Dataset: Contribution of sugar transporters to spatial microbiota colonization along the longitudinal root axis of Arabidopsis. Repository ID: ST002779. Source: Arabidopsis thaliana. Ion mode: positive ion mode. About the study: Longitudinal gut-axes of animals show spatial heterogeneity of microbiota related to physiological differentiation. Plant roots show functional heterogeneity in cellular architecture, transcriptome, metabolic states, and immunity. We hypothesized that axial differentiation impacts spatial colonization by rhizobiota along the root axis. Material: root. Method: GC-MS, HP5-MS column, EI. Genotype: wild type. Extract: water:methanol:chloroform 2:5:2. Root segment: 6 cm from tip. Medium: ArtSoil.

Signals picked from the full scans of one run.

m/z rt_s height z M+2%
191.085 1291 3.6e4 1 10
73.045 1311 1.9e5 1 -
324.148 1311 1.5e5 1 10
361.157 1311 1.1e5 1 16
217.094 1311 7.4e4 1 -
450.197 1311 3.9e4 1 22
169.063 1311 3.8e4 1 8
243.115 1311 3.2e4 1 -
271.110 1311 2.9e4 1 13
204.094 1313 1.7e5 1 8
191.085 1313 2.6e4 - -
221.078 1322 5.8e4 1 13
281.043 1323 8.5e4 1 17
355.060 1323 8.3e4 1 23
429.076 1323 7.0e4 1 30
503.092 1323 2.6e4 1 36
361.158 1324 3.3e5 1 15
73.045 1324 2.0e5 1 -
217.098 1324 6.8e4 1 11
169.063 1324 5.1e4 1 6
271.110 1324 4.0e4 1 13
243.115 1324 3.3e4 1 -
355.058 1365 4.8e4 1 24
429.074 1365 4.2e4 1 29
221.077 1365 3.6e4 1 14
382.348 1390 5.1e4 1 5
129.069 1390 3.4e4 - -
343.325 1390 3.3e4 1 5
472.396 1390 2.6e4 1 11
73.045 1401 1.0e5 1 -
129.069 1401 8.7e4 1 -
255.203 1401 8.6e4 1 -
159.112 1401 5.0e4 - -
147.110 1401 4.4e4 1 -
79.049 1401 4.2e4 - -
379.325 1401 4.1e4 1 6
91.052 1401 3.9e4 - -
95.083 1401 3.4e4 - -
253.187 1401 3.3e4 - -
93.067 1401 3.2e4 - -
355.324 1401 3.2e4 1 5
351.294 1401 2.9e4 - -
213.157 1401 2.9e4 - -
83.083 1401 1.4e5 1 -
394.348 1401 1.3e5 1 5
484.395 1401 1.2e5 1 11
81.068 1401 6.5e4 1 -
69.068 1401 4.8e4 1 -
105.067 1401 4.7e4 1 -
133.097 1401 4.5e4 1 -
145.097 1401 4.4e4 - -
119.082 1401 4.3e4 - -
107.082 1401 3.3e4 - -
131.081 1401 2.8e4 - -
67.052 1401 2.6e4 1 -
393.150 1411 3.1e4 1 20
355.060 1413 3.1e4 1 24
429.077 1413 2.6e4 1 30
73.045 1424 9.9e4 1 -
95.083 1424 5.0e4 1 -
107.082 1424 4.1e4 - -
79.048 1424 3.5e4 - -
147.110 1424 3.4e4 - -
91.052 1424 3.3e4 - -
93.067 1424 3.0e4 - -
133.097 1424 2.9e4 - -
135.112 1424 2.4e4 - -
396.364 1424 1.9e5 1 5
357.341 1424 1.2e5 1 4
129.069 1424 1.1e5 1 -
486.411 1424 9.7e4 1 11
381.340 1424 6.8e4 1 5
145.097 1424 4.9e4 - -
105.067 1424 4.5e4 - -
121.097 1424 4.4e4 1 -
119.082 1424 4.2e4 - -
81.067 1424 4.2e4 1 -
255.203 1424 4.0e4 1 -
356.333 1424 3.6e4 - -
159.112 1424 3.3e4 - -
131.080 1424 2.9e4 - -
161.127 1424 2.9e4 - -
109.098 1424 2.8e4 1 -
204.094 1469 7.2e4 1 10
169.064 1469 4.6e4 1 7
451.206 1469 3.5e4 1 22
243.116 1469 2.7e4 1 -
361.160 1470 3.8e5 1 15
73.045 1470 1.3e5 1 -
437.192 1470 1.0e5 1 21
217.101 1470 1.0e5 1 9
271.111 1470 3.3e4 1 16
129.069 1470 2.5e4 1 -
321.113 1478 4.2e4 1 11
